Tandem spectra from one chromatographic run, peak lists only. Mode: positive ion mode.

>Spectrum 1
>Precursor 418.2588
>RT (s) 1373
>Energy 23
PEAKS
• 50.1882=83
• 50.3935=67
• 52.2280=81
• 56.5145=73
• 73.5746=79
• 79.7659=83
• 141.7946=66
• 176.5907=81
• 234.6366=73
• 303.0460=73
• 356.0797=100
END

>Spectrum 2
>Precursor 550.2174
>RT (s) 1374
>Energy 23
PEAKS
• 65.8940=82
• 88.9780=83
• 273.7659=88
• 391.9720=100
• 459.5270=82
END

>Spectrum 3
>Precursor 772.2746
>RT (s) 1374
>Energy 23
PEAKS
• 88.9780=33
• 184.0736=100
• 407.1282=35
• 417.2331=33
• 499.1798=32
END

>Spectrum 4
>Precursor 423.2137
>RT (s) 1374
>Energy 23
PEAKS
• 52.7797=8
• 53.1218=8
• 64.7149=8
• 72.1339=8
• 91.2699=8
• 93.6534=7
• 104.6866=7
• 114.4380=8
• 137.5526=7
• 146.4983=7
• 154.3872=10
• 155.0515=7
• 177.4377=9
• 198.3528=7
• 205.7479=7
• 384.6762=8
• 423.2144=100
END

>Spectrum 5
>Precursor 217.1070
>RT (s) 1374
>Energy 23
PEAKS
• 94.0187=34
• 103.9216=28
• 155.0705=46
• 217.1061=100
END

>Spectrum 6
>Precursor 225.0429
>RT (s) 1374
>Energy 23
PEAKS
• 59.0696=39
• 61.8979=43
• 76.9530=38
• 89.8907=38
• 141.1419=33
• 156.0231=43
• 225.0429=100
END

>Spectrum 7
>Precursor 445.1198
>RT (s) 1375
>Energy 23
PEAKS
• 98.1336=55
• 133.9497=53
• 202.0657=98
• 209.1997=45
• 237.9624=58
• 280.1464=63
• 323.2737=52
• 341.0202=55
• 359.0281=100
• 374.6630=50
• 380.9850=46
END

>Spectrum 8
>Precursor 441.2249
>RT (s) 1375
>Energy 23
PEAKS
• 56.9684=5
• 70.9238=4
• 161.9286=4
• 302.2622=4
• 384.9377=5
• 441.2245=100
END

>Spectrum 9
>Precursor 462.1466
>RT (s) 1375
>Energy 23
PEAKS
• 55.5457=83
• 57.1613=99
• 67.7522=75
• 72.5895=81
• 99.0368=75
• 113.4385=91
• 116.6243=100
• 169.3160=80
• 171.0398=84
• 401.3129=81
END

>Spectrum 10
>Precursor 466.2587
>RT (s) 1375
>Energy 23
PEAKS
• 53.0272=99
• 87.0509=95
• 105.0880=99
• 173.9955=84
• 270.2000=100
• 291.7182=79
• 298.1120=73
• 298.6791=100
• 306.9569=75
• 308.8893=83
• 366.0323=88
• 422.1085=85
• 426.3834=77
• 428.7466=82
• 429.7021=79
• 445.2778=85
• 453.3746=78
END

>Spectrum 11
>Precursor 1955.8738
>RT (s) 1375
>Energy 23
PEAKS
• 150.9939=92
• 212.8967=75
• 257.5701=86
• 259.9569=78
• 276.5858=90
• 321.0771=77
• 400.9524=82
• 439.8672=82
• 545.0812=100
• 670.1260=96
• 1034.3999=89
• 1139.5651=81
• 1256.0499=87
END

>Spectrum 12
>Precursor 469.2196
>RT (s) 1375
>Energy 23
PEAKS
• 78.0232=22
• 158.0425=20
• 203.0850=100
• 214.2673=20
• 397.9889=20
• 469.2209=58
END

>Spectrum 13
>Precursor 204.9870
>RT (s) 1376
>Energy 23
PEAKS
• 84.8899=11
• 88.9783=15
• 96.0688=12
• 105.1148=12
• 204.9869=100
END

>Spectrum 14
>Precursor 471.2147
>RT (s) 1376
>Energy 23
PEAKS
• 79.9606=16
• 83.0068=21
• 127.0992=15
• 314.7432=18
• 426.4527=17
• 471.2152=100
END

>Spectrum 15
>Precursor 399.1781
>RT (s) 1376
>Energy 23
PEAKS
• 55.0748=2
• 55.9029=2
• 115.0086=2
• 151.1428=2
• 214.0098=2
• 276.0030=2
• 289.6865=2
• 311.6961=2
• 381.6769=2
• 399.1777=100
END

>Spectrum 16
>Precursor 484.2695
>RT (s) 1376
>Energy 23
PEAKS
• 77.9943=38
• 164.9411=39
• 167.9511=42
• 171.7889=39
• 264.7888=40
• 421.0964=39
• 484.2761=100
END

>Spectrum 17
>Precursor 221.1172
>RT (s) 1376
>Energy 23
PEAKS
• 67.0726=10
• 90.9766=40
• 221.1170=100
END

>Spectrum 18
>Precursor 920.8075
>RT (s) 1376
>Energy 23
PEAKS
• 160.8211=67
• 235.1085=75
• 385.2662=77
• 466.5697=78
• 470.4159=86
• 540.8884=100
• 753.7128=81
• 819.5858=82
• 831.0505=78
END

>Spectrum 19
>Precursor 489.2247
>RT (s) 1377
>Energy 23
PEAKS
• 83.0046=5
• 101.8727=6
• 137.0485=6
• 139.9299=5
• 262.0782=6
• 280.3238=6
• 299.2803=7
• 377.7298=8
• 388.3854=6
• 489.2246=100
END

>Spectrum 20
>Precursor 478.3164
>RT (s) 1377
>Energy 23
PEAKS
• 52.9131=100
• 55.0511=100
• 64.9354=94
• 85.1011=98
• 138.8391=86
• 168.0121=92
END

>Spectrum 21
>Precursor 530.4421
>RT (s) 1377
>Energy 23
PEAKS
• 71.8319=62
• 75.3074=63
• 219.9592=63
• 402.0659=100
• 517.7063=62
END

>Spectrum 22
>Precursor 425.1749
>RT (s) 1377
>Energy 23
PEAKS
• 276.2616=36
• 395.2072=41
• 425.1750=100
END

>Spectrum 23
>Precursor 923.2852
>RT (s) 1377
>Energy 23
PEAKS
• 409.6701=8
• 596.7897=8
• 844.9479=10
• 923.2844=100
END

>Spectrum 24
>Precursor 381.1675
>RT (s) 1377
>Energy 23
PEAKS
• 88.9781=5
• 151.9723=6
• 173.9434=5
• 187.1877=5
• 356.8707=6
• 381.1674=100
END

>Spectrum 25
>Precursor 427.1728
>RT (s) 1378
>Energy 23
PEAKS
• 70.2906=13
• 76.7837=15
• 92.4415=13
• 116.9807=15
• 166.5425=14
• 172.5873=13
• 228.9762=12
• 427.1732=100
END

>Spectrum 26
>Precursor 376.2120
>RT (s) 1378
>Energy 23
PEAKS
• 52.0300=78
• 74.8911=90
• 164.0118=87
• 169.0955=94
• 343.3454=100
END

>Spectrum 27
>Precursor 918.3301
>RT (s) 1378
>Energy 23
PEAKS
• 177.1309=40
• 218.2531=37
• 255.1708=33
• 325.1132=100
• 525.0962=37
• 590.4471=42
• 620.7186=38
END

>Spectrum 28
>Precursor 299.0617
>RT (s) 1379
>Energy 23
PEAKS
• 141.9578=56
• 223.2606=61
• 262.8273=65
• 299.0614=100
END

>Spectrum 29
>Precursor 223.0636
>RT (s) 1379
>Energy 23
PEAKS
• 56.9664=16
• 97.0298=19
• 152.0261=18
• 223.0639=100
END

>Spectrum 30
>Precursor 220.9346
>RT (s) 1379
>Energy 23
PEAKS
• 51.3764=23
• 51.8708=22
• 54.0787=24
• 59.7286=28
• 64.1220=26
• 70.4501=25
• 74.5991=25
• 78.1555=26
• 79.8527=25
• 90.9767=100
• 93.2795=25
• 138.3600=25
• 183.3242=31
END

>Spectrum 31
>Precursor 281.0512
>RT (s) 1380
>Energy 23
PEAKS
• 50.5746=46
• 55.6232=57
• 57.7775=52
• 77.1124=45
• 87.3722=50
• 126.5051=52
• 240.0893=55
• 281.0517=100
END

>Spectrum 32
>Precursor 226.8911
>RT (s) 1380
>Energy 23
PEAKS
• 76.9630=75
• 79.9785=76
• 99.1132=82
• 125.1462=79
• 143.9171=100
• 155.0397=82
END

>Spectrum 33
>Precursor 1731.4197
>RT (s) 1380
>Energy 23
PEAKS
• 177.2624=86
• 310.8612=86
• 332.3661=100
• 364.6738=85
• 513.5582=86
• 554.3656=80
• 973.4258=92
END

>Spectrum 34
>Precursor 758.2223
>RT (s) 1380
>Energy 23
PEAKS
• 88.9778=4
• 149.0450=9
• 159.8834=4
• 166.0615=4
• 167.0555=5
• 215.0842=4
• 221.0848=12
• 225.0426=6
• 239.0952=19
• 271.7964=4
• 281.0508=31
• 295.1042=11
• 299.0617=100
• 341.0190=11
• 341.8080=5
• 355.0699=41
• 359.0284=40
• 415.0363=41
• 421.8373=4
• 429.0891=61
• 503.1068=52
• 557.1645=5
• 663.1110=5
• 758.2222=7
END

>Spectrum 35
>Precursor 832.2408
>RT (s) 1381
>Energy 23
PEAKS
• 93.1019=7
• 155.9451=8
• 201.0698=8
• 221.0846=15
• 239.0953=27
• 239.1467=9
• 281.0525=12
• 285.2309=8
• 299.0619=33
• 355.0700=100
• 359.0301=10
• 415.0380=25
• 429.0902=16
• 503.1096=16
END

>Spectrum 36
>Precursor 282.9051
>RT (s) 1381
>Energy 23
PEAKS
• 57.9633=62
• 66.9702=52
• 71.9830=62
• 190.1988=64
• 202.0656=100
END

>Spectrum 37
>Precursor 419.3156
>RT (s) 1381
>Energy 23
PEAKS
• 54.2429=80
• 57.1335=87
• 64.8686=89
• 73.7754=77
• 79.5450=94
• 81.6828=97
• 125.1427=100
• 128.2728=86
• 133.2033=82
• 189.3087=81
• 219.5444=81
• 333.3221=88
END

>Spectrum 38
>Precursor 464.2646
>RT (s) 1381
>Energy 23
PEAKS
• 102.0328=81
• 108.8932=83
• 275.2944=100
• 293.3243=98
• 345.1372=95
END

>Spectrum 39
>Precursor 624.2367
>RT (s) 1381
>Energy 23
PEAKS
• 84.8655=59
• 88.0393=60
• 97.0611=65
• 101.9172=67
• 125.9577=59
• 146.9498=63
• 185.1474=63
• 211.8638=68
• 214.0326=65
• 216.9234=66
• 217.7937=72
• 239.0953=100
• 329.1446=73
• 415.1168=68
• 523.2593=62
END

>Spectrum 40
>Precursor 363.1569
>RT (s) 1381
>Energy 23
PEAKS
• 190.5696=15
• 210.7111=15
• 233.0545=26
• 325.7061=12
• 363.1562=100
END

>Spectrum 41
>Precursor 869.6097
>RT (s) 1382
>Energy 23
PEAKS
• 95.9430=29
• 107.9671=38
• 182.8994=29
• 309.3438=29
• 708.5423=100
• 869.6132=46
END

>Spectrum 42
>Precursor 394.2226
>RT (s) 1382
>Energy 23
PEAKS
• 56.0387=98
• 85.9333=98
• 218.1849=100
• 240.2240=87
• 305.2277=92
END

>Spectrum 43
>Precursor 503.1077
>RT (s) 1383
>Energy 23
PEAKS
• 77.0162=32
• 281.0512=54
• 299.0618=100
• 359.0289=41
• 399.6931=29
• 415.0362=69
• 417.3017=31
• 429.0055=28
END

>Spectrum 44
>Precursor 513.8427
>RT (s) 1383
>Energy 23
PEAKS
• 82.9644=100
• 90.0443=85
• 173.9791=73
• 181.0453=70
• 181.8444=82
• 320.1768=82
• 326.0958=89
• 476.9825=82
END

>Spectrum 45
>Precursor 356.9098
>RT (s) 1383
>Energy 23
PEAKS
• 60.9973=77
• 60.9995=71
• 73.0467=100
• 134.1194=79
• 287.0078=100
END

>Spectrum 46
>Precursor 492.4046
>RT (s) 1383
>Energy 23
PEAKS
• 65.1635=85
• 66.1973=80
• 146.5935=81
• 176.1015=93
• 225.4333=100
• 255.0165=86
END

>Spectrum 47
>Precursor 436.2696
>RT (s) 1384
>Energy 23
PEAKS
• 54.5644=95
• 55.3311=88
• 65.1803=88
• 71.2605=100
• 74.3677=85
• 80.3178=89
• 95.6770=87
• 102.1505=84
• 105.1471=87
• 105.5802=89
• 105.6056=85
• 109.8111=88
• 113.4607=90
• 113.9608=87
• 146.5072=95
• 148.5757=85
• 179.0497=87
• 195.2746=88
• 290.2584=81
END

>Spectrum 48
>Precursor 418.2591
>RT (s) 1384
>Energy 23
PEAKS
• 161.0971=19
• 177.9358=16
• 203.0851=100
• 253.7477=18
END

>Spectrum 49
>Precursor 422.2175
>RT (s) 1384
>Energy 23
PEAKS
• 80.0587=83
• 130.0016=78
• 170.9193=100
• 207.0222=91
• 217.9099=90
• 357.4355=86
END

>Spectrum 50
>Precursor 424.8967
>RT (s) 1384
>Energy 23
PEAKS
• 75.0880=100
• 151.8719=100
• 312.0861=91
END

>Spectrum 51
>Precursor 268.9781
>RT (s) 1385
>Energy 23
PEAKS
• 60.3402=94
• 171.7544=92
• 191.1372=87
• 203.6706=100
END

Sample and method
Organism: Homo sapiens
Acquired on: Thermo Orbitrap Exploris 240
Preparation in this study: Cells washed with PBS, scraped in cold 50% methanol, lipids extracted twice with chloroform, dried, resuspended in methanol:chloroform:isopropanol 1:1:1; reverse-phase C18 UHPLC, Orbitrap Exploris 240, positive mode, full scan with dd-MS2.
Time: 72 hours post infection
Strain: HFF-hTERT fibroblasts
Treatment: mock infection
Material: cultured fibroblast cells
Sample: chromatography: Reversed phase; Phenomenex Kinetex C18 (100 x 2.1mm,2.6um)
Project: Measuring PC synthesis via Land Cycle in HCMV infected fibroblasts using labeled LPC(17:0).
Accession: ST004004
